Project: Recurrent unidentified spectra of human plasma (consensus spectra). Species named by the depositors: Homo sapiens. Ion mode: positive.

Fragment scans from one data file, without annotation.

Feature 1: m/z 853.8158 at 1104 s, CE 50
56.050 [0.11]
70.066 [0.52]
74.061 [0.14]
84.045 [0.26]
84.081 [0.80]
86.097 [0.28]
99.056 [0.07]
101.072 [0.17]
102.056 [0.19]
112.088 [0.13]
115.087 [0.11]
120.081 [1.00]
121.085 [0.10]
127.051 [0.13]
129.103 [0.54]
136.076 [0.16]
139.051 [0.08]
158.097 [0.10]
159.077 [0.07]
173.129 [0.11]
175.119 [0.09]
176.107 [0.16]
177.103 [0.09]
183.150 [0.11]
184.072 [0.09]
187.072 [0.13]
221.129 [0.56]
232.141 [0.40]

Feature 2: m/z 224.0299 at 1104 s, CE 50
55.935 [0.07]
56.942 [0.04]
56.965 [0.19]
65.039 [0.11]
67.054 [0.07]
72.937 [0.08]
81.034 [0.24]
90.948 [0.07]
93.034 [0.25]
95.049 [0.03]
97.008 [0.04]
113.039 [0.09]
113.964 [0.10]
114.948 [0.06]
131.974 [0.08]
132.959 [0.11]
145.024 [0.06]
155.975 [0.04]
157.024 [0.04]
163.035 [0.53]
173.019 [0.16]
174.042 [0.03]
175.035 [0.85]
176.980 [0.05]
201.014 [1.00]
202.017 [0.04]
219.024 [0.08]
224.030 [0.04]

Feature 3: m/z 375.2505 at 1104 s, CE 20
72.079 [0.01]
80.946 [0.01]
90.975 [0.01]
135.001 [0.01]
171.079 [0.02]
232.927 [0.01]
245.924 [0.02]
250.938 [0.01]
263.935 [0.01]
292.927 [0.01]
333.851 [0.01]
334.158 [0.03]
335.166 [0.01]
375.250 [1.00]

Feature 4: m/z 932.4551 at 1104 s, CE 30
70.061 [0.37]
86.093 [1.00]
110.067 [0.71]
116.067 [0.11]
143.114 [0.08]
155.078 [0.27]
235.116 [0.15]
252.131 [0.09]
253.126 [0.22]
310.137 [0.11]
367.231 [0.32]
395.226 [0.29]
409.206 [0.11]
418.206 [0.16]
464.212 [0.22]
586.776 [0.15]
587.278 [0.09]
600.774 [0.16]
601.276 [0.10]
609.779 [0.13]
658.306 [0.33]
658.807 [0.22]
663.813 [0.11]
677.810 [0.19]
678.312 [0.14]
686.816 [0.11]
735.343 [0.19]
735.845 [0.12]

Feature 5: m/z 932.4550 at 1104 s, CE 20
80.943 [0.05]
86.092 [0.09]
110.067 [0.06]
235.115 [0.02]
253.126 [0.10]
367.231 [0.11]
395.226 [0.13]
409.205 [0.03]
464.211 [0.06]
549.300 [0.05]
563.281 [0.06]
564.284 [0.01]
658.305 [0.16]
658.807 [0.13]
663.813 [0.01]
677.810 [0.11]
678.312 [0.06]
735.342 [0.61]
735.844 [0.46]
736.346 [0.13]
860.922 [0.02]
861.424 [0.01]
874.922 [0.10]
875.424 [0.10]
907.408 [0.01]
932.454 [1.00]

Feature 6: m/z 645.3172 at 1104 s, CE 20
80.945 [0.02]
82.942 [0.01]
182.115 [0.18]
200.126 [0.02]
345.081 [0.08]
346.087 [0.02]
347.096 [0.03]
446.195 [0.01]
645.316 [1.00]

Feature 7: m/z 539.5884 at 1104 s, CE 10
70.065 [0.02]
155.081 [0.01]
263.139 [0.03]
464.213 [0.02]
488.230 [0.03]
488.564 [0.02]
539.588 [1.00]

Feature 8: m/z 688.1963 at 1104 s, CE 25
84.044 [0.05]
84.081 [0.03]
86.096 [0.34]
101.071 [0.03]
102.055 [0.15]
129.102 [0.09]
131.118 [0.04]
132.102 [0.05]
155.081 [0.21]
173.092 [1.00]
174.096 [0.08]
184.060 [0.02]
201.087 [0.95]
202.091 [0.07]
203.139 [0.03]
215.139 [0.03]
225.123 [0.03]
240.134 [0.02]
242.150 [0.10]
258.109 [0.02]
314.171 [0.08]
470.918 [0.04]
654.845 [0.06]
655.014 [0.05]
655.182 [0.05]
655.350 [0.04]
685.528 [0.04]
688.196 [0.12]

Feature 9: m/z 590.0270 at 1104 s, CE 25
84.045 [0.10]
84.081 [0.04]
86.096 [0.62]
87.100 [0.03]
101.071 [0.04]
102.055 [0.29]
110.060 [0.03]
129.102 [0.12]
131.118 [0.13]
132.102 [0.05]
155.081 [0.28]
173.092 [1.00]
174.096 [0.08]
197.128 [0.06]
201.087 [0.54]
202.091 [0.04]
203.139 [0.02]
215.139 [0.08]
225.123 [0.08]
240.134 [0.03]
242.150 [0.15]
353.182 [0.02]
470.918 [0.04]
585.307 [0.02]

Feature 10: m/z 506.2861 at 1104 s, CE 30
86.096 [0.04]
104.107 [0.16]
110.071 [0.07]
112.087 [0.03]
116.070 [0.03]
156.077 [0.14]
184.074 [0.13]
203.143 [0.09]
250.253 [0.08]
265.118 [0.25]
280.264 [0.05]
292.129 [0.08]
442.270 [0.22]
444.285 [0.04]
460.281 [0.06]
488.275 [1.00]
488.482 [0.04]
489.279 [0.18]
506.286 [0.77]

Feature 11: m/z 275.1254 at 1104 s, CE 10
210.950 [0.08]
211.984 [0.03]
228.961 [0.05]
229.995 [0.03]
232.928 [0.01]
233.966 [0.05]
233.982 [0.01]
234.028 [0.02]
234.927 [0.01]
235.001 [0.01]
247.050 [0.01]
250.939 [0.01]
251.977 [0.01]
252.873 [0.02]
252.951 [0.01]
253.011 [0.01]
275.125 [1.00]

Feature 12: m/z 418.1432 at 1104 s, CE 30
88.020 [0.06]
90.975 [0.06]
132.010 [0.12]
159.116 [0.08]
160.119 [0.12]
227.117 [0.14]
258.112 [0.09]
267.136 [0.06]
269.128 [0.09]
282.160 [0.15]
287.138 [0.66]
288.141 [0.06]
297.123 [0.20]
299.138 [1.00]
300.142 [0.10]
313.100 [0.13]
314.149 [0.09]
322.155 [0.08]
323.138 [0.11]
331.111 [0.88]
332.114 [0.09]
340.165 [0.50]
341.172 [0.30]
357.126 [0.08]
374.153 [0.56]
375.156 [0.08]
401.116 [0.08]
418.143 [0.35]

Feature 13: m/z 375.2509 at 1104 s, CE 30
64.976 [0.01]
72.079 [0.03]
80.946 [0.04]
82.943 [0.02]
84.958 [0.01]
90.975 [0.02]
135.001 [0.01]
171.079 [0.09]
185.095 [0.01]
203.902 [0.01]
206.928 [0.01]
217.929 [0.01]
224.938 [0.02]
232.927 [0.05]
249.109 [0.02]
250.938 [0.03]
254.888 [0.01]
264.872 [0.01]
300.890 [0.01]
333.852 [0.02]
334.157 [0.01]
335.166 [0.01]
335.189 [0.01]
357.076 [0.01]
375.250 [1.00]

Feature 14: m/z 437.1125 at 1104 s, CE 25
60.044 [0.11]
178.229 [0.11]
235.100 [0.10]
279.090 [0.78]
297.101 [1.00]
298.105 [0.11]
303.091 [0.76]
304.093 [0.16]
321.101 [0.74]
323.815 [0.10]
324.823 [0.12]
333.101 [0.31]
335.081 [0.19]
337.096 [0.10]
342.834 [0.14]
355.801 [0.12]
357.100 [0.11]
370.813 [0.37]
373.049 [0.09]
377.091 [0.78]
379.106 [0.14]
388.824 [0.10]
389.091 [0.53]
390.094 [0.09]
396.790 [0.23]
400.750 [0.09]
414.802 [0.52]
437.111 [0.33]

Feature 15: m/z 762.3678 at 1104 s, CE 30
60.043 [0.12]
86.095 [0.26]
102.053 [0.09]
120.079 [0.10]
126.053 [0.15]
129.100 [0.04]
154.048 [0.17]
155.080 [0.05]
171.075 [0.22]
172.059 [0.04]
173.090 [0.12]
173.127 [0.06]
184.072 [0.05]
187.070 [0.05]
189.086 [0.95]
190.089 [0.07]
201.086 [0.19]
201.122 [0.09]
217.081 [1.00]
218.084 [0.08]
245.076 [0.05]
254.149 [0.06]
256.091 [0.06]
274.102 [0.09]
288.118 [0.21]
316.113 [0.16]
369.176 [0.07]
385.135 [0.05]

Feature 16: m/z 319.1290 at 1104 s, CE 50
55.933 [0.09]
56.964 [0.81]
74.930 [0.25]
76.927 [0.19]
80.947 [0.17]
84.959 [1.00]
102.969 [0.29]
113.869 [0.28]
120.980 [0.15]
147.912 [0.09]
165.923 [0.16]
175.907 [0.22]
176.938 [0.14]
183.896 [0.11]
193.918 [0.15]
212.094 [0.12]
213.102 [0.10]
219.919 [0.10]
221.914 [0.10]
227.117 [0.17]
227.879 [0.17]
228.101 [0.09]
237.908 [0.15]
240.089 [0.14]
241.097 [0.17]
245.889 [0.09]
255.113 [0.11]
256.096 [0.11]

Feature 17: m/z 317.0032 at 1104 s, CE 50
55.054 [0.15]
56.965 [1.00]
74.931 [0.15]
83.049 [0.14]
84.960 [0.44]
91.054 [0.09]
102.970 [0.12]
120.981 [0.10]
130.065 [0.16]
134.012 [0.09]
140.984 [0.15]
158.928 [0.10]
169.017 [0.21]
176.938 [0.27]
186.990 [0.10]
187.028 [0.31]
189.070 [0.10]
194.949 [0.15]
205.064 [0.20]
210.969 [0.14]
212.970 [0.11]
213.007 [0.24]
224.985 [0.10]
228.980 [0.12]
230.980 [0.09]
233.059 [0.11]
261.055 [0.11]
289.049 [0.19]

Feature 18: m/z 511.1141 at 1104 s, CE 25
60.044 [0.04]
304.039 [0.04]
318.055 [0.04]
319.062 [0.07]
332.034 [0.05]
338.804 [0.05]
349.074 [0.04]
361.794 [0.05]
363.789 [0.05]
366.040 [0.08]
376.024 [0.07]
379.805 [0.09]
381.800 [0.08]
394.034 [1.00]
395.038 [0.15]
395.801 [0.05]
406.792 [0.03]
412.044 [0.05]
424.804 [0.04]
425.736 [0.04]
428.799 [0.04]
429.766 [0.17]
441.730 [0.07]
442.799 [0.07]
447.778 [0.04]
464.703 [0.05]
469.799 [0.08]
487.810 [0.10]

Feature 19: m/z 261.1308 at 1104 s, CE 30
81.070 [0.01]
84.960 [0.02]
120.080 [0.03]
157.897 [0.02]
165.923 [0.01]
167.073 [0.01]
175.908 [0.04]
202.042 [0.08]
216.058 [0.01]
219.898 [0.03]
237.908 [0.06]
244.052 [0.13]
261.131 [1.00]

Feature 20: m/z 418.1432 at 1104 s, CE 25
90.975 [0.04]
132.010 [0.07]
159.116 [0.05]
160.119 [0.07]
227.117 [0.04]
258.112 [0.04]
269.128 [0.04]
282.159 [0.03]
287.138 [0.49]
288.142 [0.04]
297.123 [0.11]
299.138 [0.60]
300.142 [0.05]
313.100 [0.03]
314.149 [0.03]
315.134 [0.03]
322.155 [0.04]
323.138 [0.05]
331.111 [0.54]
332.114 [0.06]
340.165 [0.58]
341.172 [0.23]
357.126 [0.06]
364.147 [0.04]
374.153 [0.67]
375.156 [0.08]
401.116 [0.09]
418.143 [1.00]

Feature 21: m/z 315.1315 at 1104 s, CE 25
80.947 [0.03]
84.959 [0.02]
89.059 [0.02]
121.064 [0.03]
134.059 [0.02]
135.002 [0.09]
187.111 [0.02]
203.903 [0.02]
204.933 [0.03]
214.917 [0.06]
220.905 [0.03]
224.921 [0.05]
232.928 [0.41]
238.916 [0.02]
242.932 [0.02]
250.901 [0.07]
250.938 [0.27]
251.023 [0.02]
255.113 [0.02]
255.944 [0.02]
264.932 [0.05]
268.911 [0.08]
269.033 [0.07]
269.910 [0.03]
282.942 [0.03]
293.070 [0.03]
298.105 [0.04]
315.132 [1.00]

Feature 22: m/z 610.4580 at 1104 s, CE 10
70.065 [0.04]
75.923 [0.01]
157.064 [0.01]
177.842 [0.01]
207.829 [0.01]
346.658 [0.01]
354.674 [0.01]
369.350 [0.01]
394.147 [0.01]
500.017 [0.01]
503.346 [0.01]
532.478 [0.01]
604.031 [0.01]
606.622 [0.01]
607.884 [0.03]
608.170 [0.01]
608.312 [0.01]
610.457 [1.00]

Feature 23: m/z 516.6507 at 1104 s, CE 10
86.096 [1.00]
132.102 [0.30]
173.092 [0.14]
201.087 [0.20]
221.239 [0.02]
452.651 [0.02]
475.235 [0.02]
494.406 [0.02]
509.142 [0.03]
509.399 [0.03]
510.774 [0.11]
510.898 [0.03]
511.150 [0.03]
511.518 [0.02]
514.275 [0.09]
514.398 [0.19]
514.524 [0.14]
514.773 [0.15]
514.896 [0.04]

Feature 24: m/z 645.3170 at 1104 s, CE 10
645.222 [0.01]
645.316 [1.00]

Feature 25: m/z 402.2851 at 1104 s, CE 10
171.138 [0.01]
385.346 [0.01]
402.285 [1.00]

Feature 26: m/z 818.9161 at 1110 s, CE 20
70.064 [0.23]
72.080 [0.07]
110.070 [0.06]
263.138 [1.00]
264.141 [0.14]
421.700 [0.07]
422.201 [0.03]
464.213 [0.05]
527.740 [0.17]
528.242 [0.09]
577.274 [0.39]
577.776 [0.25]
578.278 [0.07]
818.916 [0.99]

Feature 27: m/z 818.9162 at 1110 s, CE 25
70.065 [0.50]
72.080 [0.13]
86.096 [0.03]
110.071 [0.21]
155.081 [0.02]
263.139 [1.00]
264.142 [0.14]
310.139 [0.05]
400.198 [0.02]
421.701 [0.05]
422.202 [0.02]
464.214 [0.06]
527.741 [0.07]
528.242 [0.04]
577.275 [0.07]
577.777 [0.04]

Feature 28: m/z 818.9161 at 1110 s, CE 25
70.064 [0.44]
72.080 [0.12]
86.095 [0.02]
110.070 [0.18]
155.080 [0.03]
263.138 [1.00]
264.142 [0.14]
310.139 [0.05]
400.197 [0.03]
421.700 [0.08]
422.202 [0.04]
464.213 [0.10]
465.216 [0.02]
518.735 [0.03]
527.740 [0.29]
528.242 [0.17]
528.743 [0.05]
577.274 [0.41]
577.776 [0.27]
578.277 [0.10]
578.778 [0.02]
731.841 [0.02]
818.916 [0.33]

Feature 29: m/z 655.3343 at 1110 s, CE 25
56.049 [0.08]
70.064 [1.00]
71.068 [0.04]
72.080 [0.04]
86.096 [0.48]
104.052 [0.28]
110.070 [0.18]
127.086 [0.07]
155.081 [0.19]
213.086 [0.06]
246.090 [0.05]
263.138 [0.60]
264.142 [0.09]
310.139 [0.05]
464.214 [0.09]
488.229 [0.22]
488.564 [0.18]
488.898 [0.06]
515.276 [0.04]
527.741 [0.09]
528.242 [0.05]
539.588 [0.33]
539.922 [0.29]
540.256 [0.13]
540.590 [0.04]
577.275 [0.17]
577.776 [0.11]
600.776 [0.04]

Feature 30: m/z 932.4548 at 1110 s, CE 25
70.062 [0.14]
86.094 [0.62]
110.069 [0.37]
116.068 [0.08]
155.079 [0.13]
235.117 [0.10]
253.127 [0.23]
367.232 [0.37]
395.227 [0.36]
409.207 [0.08]
446.202 [0.08]
464.212 [0.22]
549.302 [0.09]
563.281 [0.15]
600.773 [0.12]
609.779 [0.07]
658.305 [0.49]
658.807 [0.32]
659.309 [0.08]
663.814 [0.12]
677.811 [0.42]
678.313 [0.25]
686.816 [0.13]
687.318 [0.08]
735.343 [1.00]
735.844 [0.71]
736.344 [0.08]
932.454 [0.13]

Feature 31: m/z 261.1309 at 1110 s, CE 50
55.054 [0.11]
55.935 [0.11]
56.965 [1.00]
67.054 [0.11]
79.054 [0.09]
81.070 [0.09]
84.960 [0.55]
91.054 [0.14]
93.057 [0.24]
93.070 [0.09]
95.085 [0.06]
102.970 [0.18]
105.070 [0.10]
106.065 [0.11]
111.892 [0.09]
115.054 [0.07]
120.081 [0.12]
120.981 [0.11]
129.902 [0.12]
147.913 [0.13]
165.923 [0.30]
183.934 [0.19]
187.028 [0.07]
188.031 [0.06]
193.918 [0.07]
197.913 [0.06]
238.056 [0.09]
261.131 [0.25]

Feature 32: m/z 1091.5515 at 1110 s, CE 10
1091.551 [0.52]
1091.885 [1.00]

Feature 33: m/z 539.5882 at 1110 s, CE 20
70.065 [1.00]
71.068 [0.04]
72.080 [0.02]
110.071 [0.25]
127.086 [0.15]
155.081 [0.39]
213.087 [0.04]
252.134 [0.05]
263.139 [0.87]
264.142 [0.11]
310.140 [0.07]
379.677 [0.05]
421.701 [0.08]
422.202 [0.04]
456.714 [0.04]
464.214 [0.12]
466.229 [0.03]
482.226 [0.03]
488.230 [0.52]
488.564 [0.39]
488.898 [0.13]
489.234 [0.03]
490.565 [0.04]
490.900 [0.02]
533.585 [0.02]
539.588 [0.71]

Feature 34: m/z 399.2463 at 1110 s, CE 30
59.049 [0.05]
69.034 [0.19]
87.044 [0.23]
89.060 [0.87]
99.044 [0.13]
111.044 [0.11]
117.091 [0.05]
122.065 [0.05]
129.055 [0.06]
131.070 [0.06]
133.086 [0.52]
155.070 [0.10]
173.081 [0.04]
175.096 [0.04]
177.112 [0.13]
197.012 [0.05]
205.111 [0.06]
222.992 [0.16]
241.002 [0.39]
309.137 [0.13]
317.107 [0.04]
327.148 [0.05]
335.117 [0.55]
336.120 [0.08]
349.023 [0.04]
353.127 [1.00]
354.130 [0.15]
371.138 [0.04]

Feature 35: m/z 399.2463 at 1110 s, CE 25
69.034 [0.13]
87.044 [0.11]
89.060 [0.57]
99.044 [0.07]
111.044 [0.07]
117.091 [0.04]
129.055 [0.04]
131.070 [0.03]
133.086 [0.43]
155.070 [0.07]
173.081 [0.03]
175.096 [0.03]
177.112 [0.14]
195.123 [0.03]
219.123 [0.04]
222.991 [0.04]
241.002 [0.11]
261.133 [0.04]
283.175 [0.03]
305.159 [0.03]
309.137 [0.03]
317.107 [0.04]
335.117 [0.58]
336.120 [0.08]
349.023 [0.03]
353.127 [1.00]
354.131 [0.14]
371.138 [0.04]

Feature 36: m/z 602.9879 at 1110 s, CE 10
556.499 [0.01]
556.701 [0.02]
600.325 [0.01]
600.653 [0.01]
602.988 [1.00]

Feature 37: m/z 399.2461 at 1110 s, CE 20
69.034 [0.05]
87.044 [0.05]
89.060 [0.39]
99.044 [0.03]
111.044 [0.04]
117.091 [0.03]
129.054 [0.02]
133.086 [0.35]
155.070 [0.04]
175.096 [0.03]
177.112 [0.11]
197.109 [0.02]
219.123 [0.05]
241.136 [0.05]
261.133 [0.02]
263.149 [0.04]
305.159 [0.02]
317.107 [0.04]
335.116 [0.55]
336.120 [0.08]
349.023 [0.03]
353.127 [1.00]
354.130 [0.12]
358.133 [0.03]
371.137 [0.04]
376.143 [0.04]
382.220 [0.05]
383.264 [0.04]

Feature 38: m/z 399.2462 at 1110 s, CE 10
89.060 [0.08]
133.086 [0.10]
177.112 [0.05]
255.196 [0.04]
272.157 [0.02]
317.106 [0.07]
335.116 [0.56]
336.120 [0.06]
353.127 [1.00]
354.130 [0.12]
355.127 [0.04]
357.998 [0.07]
358.132 [0.86]
359.136 [0.11]
371.137 [0.05]
376.008 [0.06]
376.143 [0.99]
377.017 [0.05]
377.146 [0.16]
382.220 [0.44]
382.721 [0.15]
383.222 [0.03]
383.263 [0.14]
390.733 [0.65]
391.234 [0.21]
391.736 [0.02]
399.248 [0.21]

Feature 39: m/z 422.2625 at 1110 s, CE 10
380.945 [0.01]
380.989 [0.02]
381.940 [0.02]
398.919 [0.01]
398.998 [0.02]
422.262 [1.00]

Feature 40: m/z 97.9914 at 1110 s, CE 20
55.935 [0.15]
56.942 [0.03]
56.965 [1.00]
70.065 [0.03]
72.937 [0.07]
97.991 [0.03]

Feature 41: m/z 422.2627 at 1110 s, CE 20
339.919 [0.02]
352.994 [0.01]
357.930 [0.02]
362.979 [0.01]
375.902 [0.01]
380.990 [0.01]
398.999 [0.01]
422.262 [1.00]

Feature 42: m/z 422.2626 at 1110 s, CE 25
284.055 [0.01]
334.983 [0.01]
339.919 [0.02]
352.993 [0.01]
357.891 [0.01]
357.929 [0.02]
362.979 [0.01]
375.903 [0.01]
422.262 [1.00]

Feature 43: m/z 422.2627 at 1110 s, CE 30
334.984 [0.01]
339.919 [0.01]
352.995 [0.01]
357.929 [0.01]
362.978 [0.01]
375.903 [0.01]
394.231 [0.01]
422.262 [1.00]

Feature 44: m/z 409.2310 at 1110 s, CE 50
55.052 [0.03]
56.963 [0.09]
64.976 [0.03]
80.946 [0.18]
82.943 [0.02]
84.958 [0.12]
85.027 [0.05]
90.975 [0.06]
102.969 [0.03]
113.962 [0.03]
131.973 [0.02]
171.079 [0.24]
176.937 [0.05]
178.932 [0.04]
196.943 [0.04]
204.932 [0.03]
229.074 [0.06]
232.927 [0.03]
242.906 [0.05]
247.085 [0.03]
281.183 [0.80]
282.186 [0.06]
303.880 [0.03]
313.027 [0.04]
331.037 [0.03]
334.826 [0.03]
336.842 [0.04]
409.231 [1.00]

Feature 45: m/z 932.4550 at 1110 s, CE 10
932.454 [1.00]

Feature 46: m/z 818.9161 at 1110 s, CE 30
70.064 [1.00]
71.068 [0.04]
72.080 [0.18]
86.096 [0.06]
110.071 [0.48]
111.074 [0.02]
155.081 [0.05]
213.086 [0.03]
235.118 [0.02]
263.138 [1.00]
264.142 [0.14]
310.139 [0.10]
322.150 [0.02]
350.145 [0.03]
372.166 [0.03]
382.187 [0.02]
400.198 [0.03]
421.700 [0.06]
422.202 [0.02]
443.203 [0.03]
464.214 [0.07]
527.741 [0.07]
528.242 [0.04]
577.275 [0.03]

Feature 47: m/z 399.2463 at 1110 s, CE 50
56.965 [0.93]
57.070 [0.07]
59.049 [0.14]
69.034 [0.40]
70.065 [0.08]
71.086 [0.07]
73.029 [0.12]
81.070 [0.07]
83.049 [0.13]
87.044 [0.48]
89.060 [0.98]
99.044 [0.25]
111.044 [0.15]
133.086 [0.20]
179.002 [0.12]
187.101 [0.08]
197.012 [1.00]
198.016 [0.06]
203.096 [0.09]
205.111 [0.59]
215.023 [0.59]
222.992 [0.29]
223.122 [0.16]
229.075 [0.06]
241.002 [0.76]
305.034 [0.06]
309.137 [0.23]
327.148 [0.09]

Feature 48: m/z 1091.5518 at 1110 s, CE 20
80.943 [0.05]
110.067 [0.09]
134.999 [0.02]
263.135 [0.48]
264.139 [0.06]
382.184 [0.08]
400.195 [0.29]
401.198 [0.07]
549.257 [0.02]
563.260 [0.02]
828.952 [0.02]
829.455 [0.05]
842.394 [0.06]
1004.847 [0.02]
1086.883 [0.01]
1091.552 [1.00]

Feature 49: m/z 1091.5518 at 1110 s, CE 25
70.065 [0.21]
80.947 [0.02]
110.071 [0.78]
111.074 [0.03]
235.118 [0.15]
246.090 [0.03]
263.139 [1.00]
264.142 [0.14]
273.134 [0.06]
284.103 [0.02]
301.129 [0.09]
364.176 [0.05]
372.166 [0.05]
382.187 [0.26]
383.190 [0.06]
400.198 [0.46]
401.201 [0.09]
443.204 [0.03]
549.260 [0.04]
563.262 [0.03]

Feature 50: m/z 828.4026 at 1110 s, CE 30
70.062 [1.00]
72.078 [0.14]
86.093 [0.11]
104.050 [0.09]
110.068 [0.28]
263.137 [0.96]
264.140 [0.13]
310.138 [0.09]
440.672 [0.76]
441.174 [0.36]
464.212 [0.09]
537.707 [0.16]
538.210 [0.09]
546.713 [0.38]
547.214 [0.21]
549.259 [0.08]
596.247 [0.34]
596.749 [0.21]
756.121 [0.09]
756.370 [0.08]
772.411 [0.14]
814.956 [0.37]
815.457 [0.26]
823.901 [0.12]
824.150 [0.19]
824.401 [0.20]
824.651 [0.11]
828.403 [0.44]

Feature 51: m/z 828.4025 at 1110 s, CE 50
56.047 [0.06]
61.009 [0.03]
70.063 [1.00]
71.066 [0.04]
72.079 [0.07]
83.058 [0.02]
84.042 [0.04]
86.094 [0.15]
101.069 [0.03]
104.051 [0.17]
110.069 [0.25]
112.085 [0.07]
115.085 [0.07]
120.079 [0.11]
127.085 [0.03]
155.080 [0.10]
201.068 [0.04]
213.085 [0.02]
229.062 [0.02]
234.122 [0.03]
246.089 [0.09]
254.148 [0.04]
263.138 [0.05]
287.149 [0.03]
310.138 [0.03]
